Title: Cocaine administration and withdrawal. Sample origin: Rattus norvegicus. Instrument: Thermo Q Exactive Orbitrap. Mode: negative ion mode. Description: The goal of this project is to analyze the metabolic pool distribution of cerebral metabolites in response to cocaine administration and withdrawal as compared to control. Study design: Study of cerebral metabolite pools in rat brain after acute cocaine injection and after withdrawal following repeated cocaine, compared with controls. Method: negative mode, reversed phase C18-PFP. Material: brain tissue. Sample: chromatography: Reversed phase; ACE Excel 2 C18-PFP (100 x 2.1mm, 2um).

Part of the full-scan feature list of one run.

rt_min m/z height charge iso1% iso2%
3.08 639.1 7.5e3 1 58 -
3.08 638.3 6.6e3 - - -
3.09 619.4 1.9e4 - - -
3.09 348.9 1.8e4 - - -
3.09 224.1 1.3e4 - - -
3.09 305.1 8.4e3 - - -
3.09 281.2 6.5e3 - - -
3.09 345.0 6.4e3 - - -
3.09 841.4 5.7e3 - - -
3.09 363.0 5.6e3 - - -
3.09 603.3 5.5e3 1 33 -
3.10 287.2 7.2e3 - - -
3.10 348.3 6.1e3 - - -
3.10 829.4 6.0e3 - - -
3.10 889.5 5.9e3 - - -
3.11 667.0 1.6e4 1 16 -
3.11 910.0 9.6e3 - - -
3.12 300.1 6.2e3 - - -
3.13 526.1 6.1e3 - - -
3.13 630.0 1.8e4 - - -
3.13 629.1 1.6e4 - - -
3.13 367.4 1.3e4 1 36 -
3.13 385.2 9.4e3 1 28 -
3.13 791.8 8.6e3 - - -
3.13 470.3 8.2e3 - - -
3.13 468.3 7.0e3 - - -
3.13 569.2 6.2e3 - - -
3.13 362.1 6.2e3 - - -
3.13 898.0 5.4e3 - - -
3.13 469.2 5.4e3 - - -
3.14 754.0 3.8e4 1 39 -
3.14 484.2 3.7e4 - - -
3.14 752.0 3.5e4 1 36 -
3.14 627.8 2.9e4 - - -
3.14 996.7 2.8e4 1 45 -
3.14 630.7 2.5e4 1 31 -
3.14 773.9 2.4e4 1 54 -
3.14 775.9 2.4e4 1 41 -
3.14 632.7 2.1e4 1 33 -
3.14 756.0 1.8e4 1 46 -
3.14 787.7 1.5e4 - - -
3.14 229.2 1.3e4 - - -
3.14 789.9 1.3e4 1 59 -
3.14 771.8 1.1e4 1 52 -
3.14 627.0 1.0e4 - - -
3.14 822.6 8.5e3 - - -
3.14 616.9 7.2e3 - - -
3.14 894.0 7.0e3 - - -
3.14 422.1 6.7e3 - - -
3.14 360.2 6.6e3 - - -
3.14 413.4 6.1e3 - - -
3.14 312.1 6.1e3 - - -
3.14 616.2 5.8e3 - - -
3.15 795.0 2.0e4 1 46 -
3.15 794.0 1.7e4 - - -
3.15 702.9 1.5e4 1 23 -
3.15 792.8 1.4e4 - - -
3.15 750.0 1.3e4 - - -
3.15 526.9 1.1e4 - - -
3.15 448.3 1.0e4 1 36 22
3.15 620.5 9.9e3 1 22 -
3.15 994.8 9.7e3 - - -
3.15 777.9 9.4e3 - - -
3.15 353.7 8.0e3 - - -
3.15 225.2 7.7e3 - - -
3.15 658.9 5.8e3 - - -
3.15 525.0 5.5e3 - - -
3.15 768.1 5.5e3 - - -
3.15 700.8 1.1e4 1 60 -
3.15 793.0 1.1e4 - - -
3.15 657.9 7.3e3 - - -
3.15 758.1 7.1e3 - - -
3.15 585.3 6.6e3 - - -
3.15 659.9 5.6e3 1 60 -
3.16 328.0 9.9e3 - - -
3.16 500.2 5.4e3 - - -
3.17 354.1 1.4e4 1 32 20
3.17 326.0 9.8e3 - - -
3.18 458.1 1.2e4 1 43 26
3.18 388.1 5.8e3 - - -
3.18 605.1 1.0e4 - - -
3.19 431.2 3.3e4 1 31 -
3.19 988.5 1.3e4 1 52 -
3.19 361.1 7.1e3 - - -
3.20 990.2 6.3e3 - - -
3.20 223.2 6.0e3 - - -
3.20 473.2 5.5e3 - - -
3.22 739.9 6.6e3 - - -
3.22 962.1 1.4e4 1 50 -
3.22 885.5 5.6e3 - - -
3.23 488.3 1.8e4 1 36 -
3.23 285.2 1.1e4 - - -
3.23 983.4 5.6e3 1 80 -
3.23 972.8 5.4e3 1 86 -
3.24 961.6 1.4e4 1 94 -
3.24 376.1 6.5e3 - - -
3.24 980.3 6.2e3 1 61 -
3.24 505.3 5.5e3 - - -
3.26 320.0 9.3e3 - - -
3.27 458.2 1.1e4 - - -
3.27 383.0 6.3e3 - - -
3.27 967.3 5.6e3 - - -
3.28 359.1 1.4e4 - - -
3.28 676.2 1.0e4 1 49 -
3.28 465.1 6.5e3 1 31 -
3.29 893.4 7.8e3 1 35 -
3.30 822.6 1.1e4 - - -
3.30 390.2 7.5e3 - - -
3.30 702.5 5.6e3 - - -
3.30 341.1 9.9e3 - - -
3.31 197.0 1.5e4 - - -
3.31 322.3 8.1e3 - - -
3.32 409.3 1.5e4 - - -
3.32 333.2 8.0e3 1 37 -
3.32 996.2 5.5e3 - - -
3.33 708.4 6.4e3 - - -
3.33 424.2 5.4e3 - - -
3.33 476.2 2.0e4 1 29 -
3.33 243.2 1.1e4 - - -
3.33 407.1 8.5e3 1 37 -
3.33 240.1 7.8e3 - - -
3.33 850.6 5.4e3 - - -
3.34 987.9 8.8e3 - - -
3.35 988.2 1.7e4 - - -
3.36 405.2 1.2e4 - - -
3.36 988.7 1.1e4 - - -
3.36 670.4 6.0e3 - - -
3.37 304.1 2.6e4 1 15 -
3.37 359.3 8.8e3 1 29 -
3.37 326.2 7.8e3 - - -
3.37 350.2 2.4e4 1 20 12
3.37 493.3 1.1e4 - - -
3.37 372.3 7.5e3 - - -
3.38 409.3 2.7e4 1 24 -
3.38 796.5 5.4e3 - - -
3.39 481.3 5.8e3 1 42 -
3.39 215.1 5.6e3 - - -
3.40 460.2 4.0e4 1 29 -
3.40 292.2 1.4e4 1 23 26
3.40 190.1 8.2e3 - - -
3.41 322.2 9.5e3 - - -
3.41 720.6 8.8e3 1 36 -
3.41 777.4 7.2e3 1 49 -
3.41 633.5 6.9e3 1 46 -
3.41 540.3 6.0e3 1 27 -
3.41 605.1 2.1e4 1 31 14
3.41 488.2 1.0e4 1 40 -
3.41 627.1 5.6e3 - - -
3.42 335.2 3.1e4 1 20 -
3.42 931.3 6.2e3 1 56 -
3.43 787.7 5.5e3 1 55 -
3.44 783.7 2.1e4 - - -
3.44 281.2 1.1e4 - - -
3.44 902.7 8.3e3 1 54 -
3.44 924.3 6.5e3 - - -
3.44 935.1 5.7e3 - - -
3.45 783.2 3.5e4 1 42 -
3.45 324.3 1.9e4 1 21 -
3.45 513.1 6.5e3 - - -
3.46 596.5 1.7e4 1 29 7
3.46 925.8 1.1e4 1 41 26
3.46 381.3 9.8e3 - - -
3.46 794.6 9.3e3 - - -
3.46 866.4 7.7e3 1 60 -
3.46 978.8 7.0e3 - - -
3.46 948.4 6.6e3 - - -
3.47 936.8 1.6e4 - - -
3.47 925.4 9.2e3 1 49 -
3.47 989.3 6.2e3 1 59 -
3.48 443.3 6.2e3 - - -
3.49 386.3 8.4e3 - - -
3.49 433.2 8.3e3 1 31 -
3.49 792.2 6.0e3 1 53 -
3.50 836.5 1.9e4 1 57 16
3.50 493.4 7.5e3 - - -
3.50 708.4 6.3e3 - - -
3.50 350.2 5.9e3 - - -
3.50 995.6 1.6e4 1 34 -
3.50 956.3 1.2e4 1 58 23
3.51 996.1 1.5e4 - - -
3.51 849.3 8.9e3 - - -
3.51 812.6 6.6e3 1 83 -
3.51 323.2 5.5e3 - - -
3.52 467.1 9.0e3 1 38 -
3.52 195.1 8.8e3 1 19 -
3.53 801.7 2.4e4 1 37 14
3.53 239.0 7.3e3 - - -
3.54 415.2 1.8e4 1 35 -
3.54 207.1 1.4e4 - - -
3.54 375.2 1.0e4 1 35 -
3.54 709.0 6.7e3 - - -
3.54 872.7 5.8e3 - - -
3.55 431.3 6.0e3 - - -
3.55 784.2 5.7e3 - - -
3.57 960.3 1.9e4 - - -
3.58 960.8 1.4e4 - - -
3.58 639.6 1.1e4 1 30 18
3.58 944.2 9.1e3 1 69 -
3.58 344.2 6.6e3 - - -
3.58 959.5 1.3e4 - - -
3.60 372.2 8.9e3 - - -
3.62 527.0 2.1e4 1 43 15
3.62 457.2 2.1e4 1 32 17
3.62 487.4 2.0e4 1 27 -
3.62 909.0 1.8e4 1 56 25
3.62 473.4 1.8e4 1 26 -
3.62 489.4 7.2e3 - - -
3.62 880.2 6.6e3 - - -
3.62 301.3 5.7e3 - - -
3.62 997.2 5.6e3 - - -
3.62 512.4 1.3e4 - - -
3.62 742.1 7.5e3 - - -
3.63 995.2 1.1e4 - - -
3.63 981.6 8.5e3 - - -
3.63 865.3 6.2e3 1 38 -
3.64 995.8 9.9e3 1 73 -
3.64 805.7 7.7e3 - - -
3.65 794.7 2.6e4 1 28 -
3.65 981.2 6.8e3 - - -
3.66 410.3 1.5e4 - - -
3.66 411.3 1.4e4 1 38 -
3.66 271.0 1.3e4 1 29 -
3.66 648.3 8.1e3 1 44 -
3.66 321.1 5.7e3 - - -
3.66 935.9 5.4e3 1 75 -
3.67 982.2 5.7e3 - - -
3.68 903.5 1.7e4 1 46 21
3.68 587.4 7.2e3 - - -
3.68 221.2 6.5e3 - - -
3.68 986.3 6.2e3 1 58 -
3.68 837.5 5.6e3 - - -
3.69 926.7 1.5e4 - - -
3.69 669.2 1.1e4 1 49 -
3.69 933.8 8.1e3 - - -
3.70 197.1 1.1e4 - - -
3.70 408.3 1.1e4 1 39 -
3.70 463.3 5.7e3 - - -
3.70 938.1 5.4e3 1 61 -
3.70 143.1 2.0e4 - - -
3.70 575.4 8.5e3 - - -
3.70 405.3 8.4e3 - - -
3.71 983.2 7.6e3 - - -
3.72 959.0 6.7e3 - - -
3.73 953.7 6.4e3 - - -
3.73 358.2 6.3e3 - - -
3.74 879.2 2.7e4 1 63 -
3.74 959.8 6.8e3 1 47 -
3.74 250.6 5.8e3 - - -
3.75 128.0 7.0e3 - - -
3.75 279.2 6.0e3 - - -
3.75 971.5 5.8e3 1 47 -
3.75 722.0 5.4e3 - - -
3.75 826.9 5.7e3 1 33 -
3.75 956.8 5.3e3 - - -
3.77 241.1 2.1e4 1 26 -
3.77 341.2 5.5e3 - - -
3.78 947.6 6.1e3 - - -
3.78 924.8 5.8e3 - - -
3.79 851.2 1.2e4 1 30 -
3.79 850.6 1.1e4 - - -
3.79 872.9 1.1e4 - - -
3.79 902.2 1.0e4 1 42 18
3.79 985.2 7.8e3 - - -
3.79 502.3 6.2e3 - - -
3.79 861.8 5.8e3 - - -
3.79 973.7 2.0e4 1 43 -
3.79 872.3 1.1e4 - - -
3.79 984.6 1.0e4 1 52 -
3.79 198.2 8.5e3 - - -
3.79 397.2 8.2e3 - - -
3.80 980.8 2.5e4 - - -
3.80 991.2 1.4e4 - - -
3.80 336.3 7.2e3 - - -
3.80 330.2 7.2e3 - - -
3.80 454.4 6.8e3 1 32 -
3.81 980.3 3.8e4 1 38 -
3.82 789.5 7.8e3 - - -
3.83 479.2 1.6e4 1 37 -
3.83 228.1 1.1e4 - - -
3.83 764.5 8.7e3 1 62 -
3.83 936.4 5.7e3 1 54 -
3.84 570.3 9.0e3 - - -
3.84 924.3 5.7e3 - - -
3.85 843.6 9.3e3 1 74 -
3.85 281.2 1.7e4 1 28 -
3.85 494.3 8.9e3 1 41 -
3.85 601.3 7.9e3 1 50 -
3.85 249.1 7.9e3 - - -
3.87 364.2 1.3e4 1 25 -
3.88 570.3 1.7e4 1 33 15
3.88 317.2 1.1e4 - - -
3.88 363.2 7.9e3 - - -
3.89 346.1 1.8e4 1 28 -
3.89 807.6 8.2e3 - - -
3.89 477.3 3.6e4 1 27 -
3.89 307.2 9.6e3 - - -
3.89 499.3 8.3e3 1 34 -
3.89 808.9 6.2e3 1 41 -
3.90 513.3 9.4e3 - - -
3.90 430.3 7.6e3 - - -
3.90 514.3 5.4e3 - - -
3.91 411.3 5.8e3 - - -
3.92 250.7 1.8e4 1 10 -
3.92 502.3 5.5e3 - - -
3.92 269.2 2.2e4 1 19 -
3.93 483.0 9.5e3 - - -
3.94 483.3 8.3e3 - - -
3.94 228.2 7.6e3 - - -
3.94 149.9 5.8e3 - - -
3.95 852.6 1.0e4 - - -
3.97 393.2 5.8e3 - - -
3.97 265.1 1.7e4 1 12 18
3.98 469.3 6.3e3 - - -
3.99 242.2 1.5e4 - - -
3.99 274.2 1.2e4 1 17 -
4.00 403.3 5.9e3 - - -
4.00 444.3 1.2e4 - - -
4.00 896.4 1.0e4 - - -
4.00 298.2 8.5e3 - - -
4.01 557.3 2.1e4 1 34 -
4.01 350.2 5.9e3 - - -
4.03 392.3 2.2e4 1 31 -
4.04 282.1 6.9e3 - - -
4.06 332.2 2.9e4 1 16 16
4.06 940.2 1.8e4 1 47 -
4.06 442.3 9.7e3 1 34 -
4.06 250.9 7.0e3 - - -
4.07 331.4 7.3e3 - - -
4.07 297.3 6.0e3 - - -
4.07 215.1 5.5e3 - - -
4.07 456.3 7.3e3 1 42 -
4.07 941.0 6.7e3 - - -
4.07 461.5 5.5e3 - - -
4.07 356.8 5.4e3 - - -
4.08 377.1 9.4e3 - - -
4.08 317.1 6.6e3 - - -
4.08 204.1 6.1e3 - - -
4.09 155.2 1.8e4 - - -
4.09 253.1 9.0e3 - - -
4.09 413.2 7.3e3 - - -
4.09 410.3 6.7e3 - - -
4.10 271.3 2.2e4 1 26 -
4.11 984.6 1.1e4 - - -
4.11 637.2 9.9e3 - - -
4.11 458.3 9.4e3 - - -
4.11 399.3 7.0e3 - - -
4.11 983.6 5.8e3 - - -
4.12 531.3 3.8e4 1 32 12
4.12 401.3 1.3e4 - - -
4.12 614.8 1.1e4 - - -
4.12 321.2 8.5e3 - - -
4.12 985.0 7.1e3 1 61 -
4.12 557.3 5.7e3 - - -
4.12 593.0 1.0e4 - - -
4.12 571.2 6.2e3 - - -
4.13 594.4 2.4e4 - - -
4.13 274.2 2.3e4 1 16 -
4.13 141.1 2.0e4 - - -
4.13 771.1 1.1e4 1 33 26
4.13 585.2 5.6e3 - - -
4.14 595.3 1.7e4 1 34 22
4.14 616.2 1.5e4 1 40 23
4.14 305.3 1.4e4 1 27 -
4.14 442.4 7.4e3 - - -
4.15 296.5 1.5e4 - - -
4.15 197.2 8.3e3 - - -
4.15 905.4 8.2e3 - - -
4.15 417.3 7.7e3 1 44 -
4.15 916.6 7.3e3 - - -
4.15 294.1 6.4e3 - - -
4.15 297.3 6.2e3 - - -
4.15 906.2 7.9e3 - - -
4.15 939.3 6.8e3 - - -
4.16 410.3 1.1e4 - - -
4.17 127.1 7.5e3 - - -
4.17 549.7 7.4e3 - - -
4.18 466.2 1.2e4 - - -
4.18 809.2 1.1e4 1 29 -
4.18 831.3 7.5e3 1 61 -
4.18 437.3 7.1e3 - - -
4.18 253.1 5.9e3 - - -
4.18 467.3 5.8e3 - - -
4.18 502.2 9.4e3 1 31 -
4.18 528.4 6.7e3 - - -
4.18 481.0 6.6e3 - - -
4.19 791.3 2.5e4 - - -
4.19 792.0 1.7e4 1 29 -
4.19 480.5 6.6e3 - - -
4.19 589.4 6.2e3 - - -
4.20 281.2 9.8e3 - - -
4.20 535.4 7.0e3 - - -
4.21 471.4 2.2e4 1 31 15
4.21 539.3 1.2e4 1 33 23
4.21 257.3 9.1e3 1 18 -
4.21 493.3 8.2e3 - - -
4.22 385.1 1.7e4 1 27 -
4.22 468.3 7.7e3 - - -
4.22 327.2 5.5e3 - - -
4.23 307.2 1.1e4 1 33 -
4.23 596.4 6.3e3 1 54 -
